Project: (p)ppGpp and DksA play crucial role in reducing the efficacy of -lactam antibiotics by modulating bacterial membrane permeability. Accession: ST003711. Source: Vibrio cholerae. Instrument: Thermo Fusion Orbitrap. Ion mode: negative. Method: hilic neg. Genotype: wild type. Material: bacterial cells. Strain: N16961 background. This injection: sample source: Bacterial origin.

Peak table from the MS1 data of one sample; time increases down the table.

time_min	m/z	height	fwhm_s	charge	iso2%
2.36	240.0646	2.0e4	12	-	-
2.36	337.0891	2.0e4	5	-	-
2.36	392.6528	2.0e4	28	-	-
2.36	436.0015	1.9e4	30	-	-
2.36	390.6557	1.9e4	9	-	-
2.36	478.5650	1.9e4	11	-	-
2.36	186.0771	1.8e4	12	-	-
2.36	286.9253	1.8e4	5	-	-
2.36	286.8912	1.7e4	5	-	-
2.36	632.4220	1.7e4	11	-	-
2.36	288.9224	1.7e4	12	-	-
2.36	706.3547	1.7e4	11	-	-
2.36	262.7589	1.7e4	11	-	-
2.36	464.5882	1.7e4	9	-	-
2.36	540.5180	1.7e4	28	-	-
2.36	240.7932	1.5e4	28	-	-
2.36	468.5827	1.4e4	11	-	-
2.36	114.9339	1.3e4	11	-	-
2.36	690.3807	1.3e4	28	-	-
2.36	560.4867	1.3e4	11	-	-
2.36	542.5152	1.2e4	23	-	-
2.36	394.6501	1.1e4	25	-	-
2.36	616.4481	1.1e4	28	-	-
2.36	130.9571	1.1e4	20	-	-
2.36	708.3519	1.0e4	30	-	-
2.36	134.8660	9.5e3	32	-	-
2.36	692.3777	8.6e3	28	-	-
2.36	412.6217	8.5e3	28	-	-
2.36	612.4535	8.3e3	27	-	-
2.36	110.0246	7.9e3	69	-	-
2.36	552.4976	7.3e3	27	-	-
2.36	116.0716	7.2e3	11	-	-
2.36	242.0616	6.9e3	28	-	-
2.36	257.1145	5.9e3	7	-	-
2.36	211.1340	5.9e3	16	-	-
2.39	151.0611	4.6e4	16	-	-
2.39	153.8685	4.5e4	12	-	-
2.39	217.0031	4.2e4	32	-	-
2.39	155.8655	3.1e4	11	-	-
2.39	127.0010	3.0e4	11	-	-
2.39	466.5853	2.4e4	25	-	-
2.39	218.9833	2.2e4	7	-	-
2.39	300.1930	1.9e4	11	-	-
2.39	473.2183	1.7e4	12	-	-
2.39	181.0273	1.6e4	7	-	-
2.39	320.7175	1.5e4	28	-	-
2.39	232.1191	1.3e4	18	-	-
2.39	538.5208	1.2e4	27	-	-
2.39	243.0279	1.0e4	9	-	-
2.39	200.0565	7.8e3	20	-	-
2.39	300.7490	7.4e3	25	-	-
2.39	388.6584	6.9e3	25	-	-
2.39	167.8366	6.5e3	16	-	-
2.39	156.8658	6.5e3	7	-	-
2.39	83.0500	5.9e3	11	-	-
2.42	480.1122	2.9e4	11	1	-
2.42	87.0450	2.4e4	16	-	-
2.42	255.9354	1.7e4	9	-	-
2.42	232.9755	1.2e4	32	-	-
2.42	201.0255	8.5e3	28	-	-
2.45	430.1105	5.9e4	14	1	-
2.45	230.9396	5.8e4	9	-	-
2.45	199.8050	5.1e4	21	-	-
2.45	156.0068	4.5e4	9	-	-
2.45	213.8892	3.9e4	9	-	-
2.45	255.9615	3.0e4	9	-	-
2.45	378.8048	2.9e4	5	-	-
2.45	290.0645	2.8e4	9	-	-
2.45	215.8863	2.4e4	9	-	-
2.45	112.0169	2.2e4	9	-	-
2.45	214.9656	2.2e4	9	-	-
2.45	127.0147	1.9e4	11	-	-
2.45	271.0211	1.7e4	9	-	-
2.45	195.0874	1.6e4	20	-	-
2.45	201.8020	1.1e4	20	-	-
2.45	252.9407	9.9e3	7	-	-
2.45	123.9019	8.0e3	25	-	-
2.45	193.8156	7.4e3	12	-	-
2.48	282.9975	5.5e4	7	-	-
2.48	422.1068	3.7e4	11	-	-
2.48	291.0486	1.7e4	9	-	-
2.48	154.9854	1.2e4	7	-	-
2.48	146.0246	9.6e3	34	-	-
2.48	111.0088	7.8e3	11	-	-
2.48	136.9967	5.8e3	18	-	-
2.50	164.9538	4.7e4	9	-	-
2.50	172.9857	4.4e4	9	-	-
2.50	146.9829	4.0e4	9	-	-
2.50	201.0381	3.8e4	7	-	-
2.50	125.0009	3.2e4	7	-	-
2.50	239.9875	3.0e4	11	-	-
2.50	356.1214	2.9e4	12	-	-
2.50	310.8223	1.6e4	9	-	-
2.50	414.1269	1.5e4	7	-	-
2.50	148.9799	1.3e4	9	-	-
2.50	312.8194	1.3e4	14	-	-
2.50	187.0419	1.3e4	7	-	-
2.50	311.0986	1.1e4	7	-	-
2.50	377.0841	8.8e3	9	-	-
2.50	384.7548	7.7e3	9	-	-
2.53	333.0941	3.4e4	12	-	-
2.53	263.0190	2.7e4	12	-	-
2.53	386.7521	1.4e4	9	-	-
2.53	227.1038	1.4e4	12	-	-
2.53	234.9759	1.3e4	30	-	-
2.53	336.9516	1.3e4	12	-	-
2.53	225.0630	1.0e4	11	-	-
2.53	244.9683	7.2e3	7	-	-
2.53	702.3603	7.2e3	14	-	-
2.53	247.0450	6.7e3	9	-	-
2.53	285.7835	6.4e3	20	-	-
2.53	406.9494	6.2e3	21	-	-
2.53	236.9714	5.3e3	20	-	-
2.56	325.0793	3.4e4	7	-	-
2.56	162.0420	3.2e4	12	-	-
2.56	230.1035	2.3e4	9	-	-
2.56	162.8422	1.7e4	11	-	-
2.56	330.2036	1.6e4	12	-	-
2.56	176.0023	1.3e4	7	-	-
2.56	422.0723	1.2e4	20	-	-
2.56	281.0880	1.1e4	25	-	-
2.56	261.8925	1.0e4	21	-	-
2.56	544.5127	9.0e3	27	-	-
2.56	618.4453	8.5e3	27	-	-
2.56	990.1051	6.6e3	12	-	-
2.56	361.7133	5.5e3	18	-	-
2.56	302.7463	5.3e3	27	-	-
2.59	136.0281	2.7e4	28	-	-
2.59	215.1401	2.5e4	7	-	-
2.59	259.8164	2.5e4	16	-	-
2.59	231.0446	2.4e4	7	-	-
2.59	303.0836	2.0e4	28	-	-
2.59	244.7875	1.2e4	16	-	-
2.59	688.3834	1.1e4	18	-	-
2.59	234.9566	8.7e3	12	-	-
2.59	437.1316	8.3e3	7	-	-
2.59	509.5785	8.2e3	20	-	-
2.59	357.7188	8.1e3	20	-	-
2.59	185.0568	7.8e3	9	-	-
2.59	219.8455	7.3e3	7	-	-
2.59	121.9439	6.7e3	11	-	-
2.59	108.0215	6.7e3	216	-	-
2.59	686.3863	6.3e3	12	-	-
2.59	248.9734	6.2e3	20	-	-
2.59	263.8897	5.7e3	14	-	-
2.59	156.0665	5.5e3	7	-	-
2.59	112.0515	5.3e3	21	-	-
2.62	171.9468	3.9e4	12	-	-
2.62	92.0252	2.6e4	28	-	-
2.62	221.0667	2.0e4	27	-	-
2.62	192.9898	1.9e4	14	-	-
2.62	119.9468	1.8e4	20	-	-
2.62	220.9710	1.8e4	16	-	-
2.62	387.0909	1.4e4	14	-	-
2.62	359.7160	1.2e4	18	-	-
2.62	360.9982	1.2e4	11	-	-
2.62	132.0123	9.4e3	14	-	-
2.62	292.9253	8.5e3	7	-	-
2.62	322.1540	8.0e3	9	-	-
2.62	358.8266	7.2e3	11	-	-
2.62	685.1745	7.0e3	12	-	-
2.62	280.0360	6.8e3	9	-	-
2.62	329.1527	6.5e3	14	-	-
2.62	356.8292	6.0e3	11	-	-
2.62	506.6916	5.8e3	9	-	-
2.62	507.5811	5.6e3	18	-	-
2.62	396.1163	5.5e3	7	-	-
2.62	511.9314	5.2e3	12	-	-
2.65	286.1774	2.7e4	14	-	-
2.65	289.0679	2.6e4	18	-	-
2.65	218.9926	2.4e4	14	-	-
2.65	210.9608	2.1e4	16	-	-
2.65	420.2506	1.9e4	27	-	-
2.65	329.0853	1.9e4	16	-	-
2.65	151.0260	1.8e4	9	-	-
2.65	408.0566	1.8e4	16	-	-
2.65	115.9205	1.8e4	16	-	-
2.65	102.9566	1.4e4	14	-	-
2.65	202.9874	1.4e4	27	-	-
2.65	137.9178	1.1e4	25	-	-
2.65	227.0329	1.0e4	16	-	-
2.65	607.9988	9.9e3	14	-	-
2.65	609.9962	8.4e3	21	-	-
2.65	988.1084	8.0e3	16	-	-
2.65	585.8642	6.7e3	25	-	-
2.68	91.0035	2.3e4	16	-	-
2.68	434.9350	1.5e4	7	-	-
2.68	233.0084	1.4e4	25	-	-
2.68	135.9708	1.2e4	21	-	-
2.68	309.0258	1.2e4	11	-	-
2.68	130.9574	7.9e3	11	-	-
2.68	140.9859	7.6e3	21	-	-
2.68	266.7961	7.4e3	9	-	-
2.68	267.0931	7.2e3	21	-	-
2.68	268.7934	5.8e3	11	-	-
2.68	300.1930	5.4e3	7	-	-
2.71	118.9306	5.0e4	18	-	-
2.71	421.9586	4.8e4	7	-	-
2.71	518.1631	4.0e4	7	-	-
2.71	423.9558	3.1e4	7	-	-
2.71	497.8884	2.9e4	7	-	-
2.71	358.0548	2.9e4	7	-	-
2.71	372.0704	2.5e4	7	-	-
2.71	495.8912	2.4e4	7	-	-
2.71	112.9878	2.3e4	41	-	-
2.71	332.0520	1.8e4	9	-	-
2.71	130.0508	1.7e4	14	-	-
2.71	571.8210	1.5e4	9	-	-
2.71	326.2087	1.4e4	16	-	-
2.71	436.9319	1.3e4	7	-	-
2.71	384.0026	1.2e4	7	-	-
2.71	581.8696	9.2e3	27	-	-
2.71	143.9784	6.9e3	27	-	-
2.71	190.8611	5.9e3	20	-	-
2.74	135.9208	3.4e4	25	-	-
2.74	202.0723	2.7e4	9	-	-
2.74	398.0277	2.7e4	21	-	-
2.74	493.2041	2.7e4	7	-	-
2.74	316.1880	1.9e4	14	-	-
2.74	161.0091	1.8e4	20	-	-
2.74	325.0924	1.2e4	35	-	-
2.74	583.8668	1.2e4	27	-	-
2.74	400.0249	1.0e4	27	-	-
2.74	300.8693	9.2e3	11	-	-
2.74	187.0193	7.7e3	9	-	-
2.74	390.2037	7.5e3	9	-	-
2.74	471.9601	6.1e3	12	-	-
2.77	103.0035	3.5e4	30	-	-
2.77	357.2146	3.5e4	12	-	-
2.77	318.1497	2.1e4	7	-	-
2.77	175.0611	1.5e4	16	-	-
2.80	302.1724	4.5e4	9	-	-
2.80	99.0086	4.0e4	7	-	-
2.80	146.0821	3.7e4	7	-	-
2.80	294.0333	3.7e4	5	-	-
2.80	229.1558	3.3e4	7	-	-
2.80	365.9686	3.3e4	5	-	-
2.80	336.1585	3.0e4	5	-	-
2.80	476.1425	1.6e4	11	-	-
2.83	318.1672	5.9e4	7	-	-
2.83	187.1088	5.6e4	7	-	-
2.83	444.2466	5.1e4	7	-	-
2.83	211.0014	4.0e4	9	-	-
2.83	185.0221	4.0e4	12	-	-
2.83	272.1618	3.8e4	7	-	-
2.83	343.1989	3.7e4	7	-	-
2.83	292.1305	3.5e4	9	-	-
2.83	313.0446	3.3e4	5	-	-
2.83	161.0454	3.2e4	37	-	-
2.83	313.0791	2.9e4	5	-	-
2.83	144.0301	2.7e4	9	-	-
2.83	250.9732	2.6e4	9	-	-
2.83	199.0378	2.5e4	9	-	-
2.83	126.0196	1.6e4	9	-	-
2.83	85.0293	1.6e4	12	-	-
2.83	156.0665	1.2e4	9	-	-
2.83	143.0349	1.2e4	46	-	-
2.83	113.0355	1.1e4	7	-	-
2.83	147.0298	1.1e4	11	-	-
2.83	170.0458	7.5e3	12	-	-
2.86	244.1304	5.8e4	7	-	-
2.86	157.0141	5.6e4	7	-	-
2.86	129.0192	5.0e4	9	-	-
2.86	98.0246	4.8e4	18	-	-
2.86	372.2142	4.1e4	5	-	-
2.86	392.1829	4.0e4	7	-	-
2.86	358.1986	3.8e4	9	-	-
2.86	329.1832	3.7e4	7	-	-
2.86	323.0887	3.5e4	7	-	-
2.86	304.1515	3.2e4	7	-	-
2.86	83.0501	3.2e4	7	-	-
2.86	163.0611	3.0e4	11	-	-
2.86	203.0561	2.9e4	11	-	-
2.86	213.9850	2.6e4	7	-	-
2.86	315.1677	2.6e4	7	-	-
2.86	298.1774	2.4e4	7	-	-
2.86	207.0510	2.3e4	7	-	-
2.86	328.1880	2.3e4	7	-	-
2.86	97.0657	2.2e4	7	-	-
2.86	175.0724	2.2e4	11	-	-
2.86	345.1781	1.9e4	7	-	-
2.86	145.0141	1.9e4	7	-	-
2.86	111.0086	1.9e4	7	-	-
2.86	179.0560	1.8e4	7	-	-
2.86	507.2213	1.6e4	5	-	-
2.86	199.9693	1.5e4	9	-	-
2.86	490.1619	1.4e4	5	-	-
2.86	173.0455	1.4e4	7	-	-
2.86	165.0321	1.0e4	14	-	-
2.86	378.1672	1.0e4	9	-	-
2.86	216.0879	9.6e3	12	-	-
2.86	201.0404	9.0e3	7	-	-
2.86	189.0768	7.1e3	7	-	-
2.89	185.0567	2.7e4	7	-	-
2.89	251.0787	2.3e4	35	-	-
2.89	99.0450	2.0e4	12	-	-
2.89	284.1618	1.5e4	11	-	-
2.89	191.0561	1.1e4	18	-	-
2.89	171.0775	8.4e3	18	-	-
2.89	275.0178	7.3e3	14	-	-
2.92	414.2963	5.9e4	5	-	-
2.92	165.0768	1.4e4	25	-	-
2.95	438.3224	1.8e4	9	-	-
2.95	114.9801	9.6e3	12	-	-
2.95	139.9754	9.5e3	87	-	-
2.95	158.9700	9.0e3	11	-	-
2.95	209.0667	8.3e3	18	-	-
2.95	224.1657	6.6e3	41	-	-
2.95	159.1025	5.7e3	27	-	-
2.95	254.9681	5.4e3	35	-	-
2.98	173.0818	5.9e4	9	-	-
2.98	166.0509	1.4e4	201	-	-
2.98	279.2332	1.3e4	53	-	-
2.98	255.0889	9.5e3	34	-	-
2.98	207.1390	7.7e3	20	-	-
2.98	134.9255	7.6e3	11	-	-
2.98	715.5097	7.2e3	12	-	-
2.98	93.0344	5.7e3	41	-	-
3.01	279.0391	6.0e4	7	-	-
3.01	165.0193	4.2e4	14	-	-
3.01	524.1010	3.9e4	5	-	-
3.01	389.2911	3.5e4	179	-	-
3.01	297.1532	2.7e4	172	-	-
3.01	360.0719	2.6e4	11	-	-
3.01	410.2219	2.4e4	7	-	-
3.01	98.9667	2.2e4	20	-	-
3.01	304.0341	2.1e4	9	-	-
3.01	304.0633	2.0e4	7	-	-
3.01	191.1077	1.7e4	152	-	-
3.01	172.0614	1.7e4	23	-	-
3.01	344.1829	1.5e4	12	-	-
3.01	313.0213	1.5e4	7	-	-
3.01	162.0421	1.4e4	16	-	-
3.01	435.2697	1.4e4	76	-	-
3.01	187.0611	1.3e4	12	-	-
3.01	163.0400	1.3e4	9	-	-
3.01	331.1626	1.2e4	14	-	-
3.01	282.2521	1.2e4	64	-	-
3.01	745.5027	1.1e4	27	-	-
3.01	117.0305	9.6e3	18	-	-
3.01	160.9113	9.6e3	39	-	-
3.01	293.0032	9.1e3	21	-	-
3.01	248.1739	8.6e3	163	-	-
3.01	257.2399	8.4e3	57	-	-
3.01	213.1245	8.0e3	16	-	-
3.01	499.6498	7.7e3	16	-	-
3.01	154.0508	7.3e3	7	-	-
3.01	72.0089	7.3e3	106	-	-
3.01	380.8894	7.2e3	176	-	-
3.01	95.0249	6.8e3	73	-	-
3.01	418.3260	5.8e3	12	-	-
3.01	408.9466	5.8e3	53	-	-
3.01	86.0245	5.1e3	12	-	-
3.01	267.2331	5.0e3	12	-	-
3.04	311.1688	5.8e4	170	1	-
3.04	334.6942	5.6e4	20	-	-
3.04	92.9278	5.1e4	20	-	-
3.04	256.7672	4.8e4	16	-	-
3.04	411.1079	4.8e4	14	-	-
3.04	184.8314	3.8e4	12	-	-
3.04	94.9249	3.8e4	16	-	-
3.04	330.6998	3.7e4	21	-	-
3.04	260.7615	3.7e4	14	-	-
3.04	182.8345	3.4e4	14	-	-
3.04	112.8959	3.4e4	16	-	-
3.04	316.7230	3.0e4	20	-	-
3.04	311.0242	3.0e4	11	-	-
3.04	241.2174	2.7e4	94	1	-
3.04	318.7202	2.5e4	16	-	-
3.04	408.6268	2.4e4	12	-	-
3.04	220.9711	2.3e4	16	-	-
3.04	336.6915	2.0e4	20	-	-
3.04	482.5595	2.0e4	14	-	-
3.04	314.7259	2.0e4	20	-	-
3.04	413.1050	1.7e4	14	-	-
3.04	244.9824	1.7e4	30	-	-
3.04	480.5623	1.6e4	12	-	-
3.04	484.5569	1.4e4	14	-	-
3.04	294.1793	1.3e4	18	-	-
3.04	165.0406	1.2e4	34	-	-
3.04	240.7933	1.2e4	19	-	-
3.04	392.6527	1.1e4	12	-	-
3.04	212.0751	1.0e4	37	-	-
3.04	326.1879	1.0e4	94	-	-
3.04	186.8285	9.8e3	18	-	-
3.04	464.5879	9.5e3	14	-	-
3.04	227.0329	9.5e3	11	-	-
3.04	382.8865	8.8e3	44	-	-
3.04	554.4950	8.8e3	12	-	-
3.04	283.7863	8.7e3	16	-	-
3.04	158.9390	8.3e3	117	-	-
3.04	168.8575	8.2e3	11	-	-
3.04	688.3834	8.0e3	14	-	-
3.04	113.0606	7.4e3	28	-	-
3.04	500.6583	7.2e3	18	-	-
3.04	166.8605	6.9e3	11	-	-
3.04	92.0252	6.7e3	44	-	-
3.04	695.3262	6.6e3	9	-	-
3.04	538.5209	6.4e3	16	-	-
3.04	124.0402	6.1e3	60	-	-
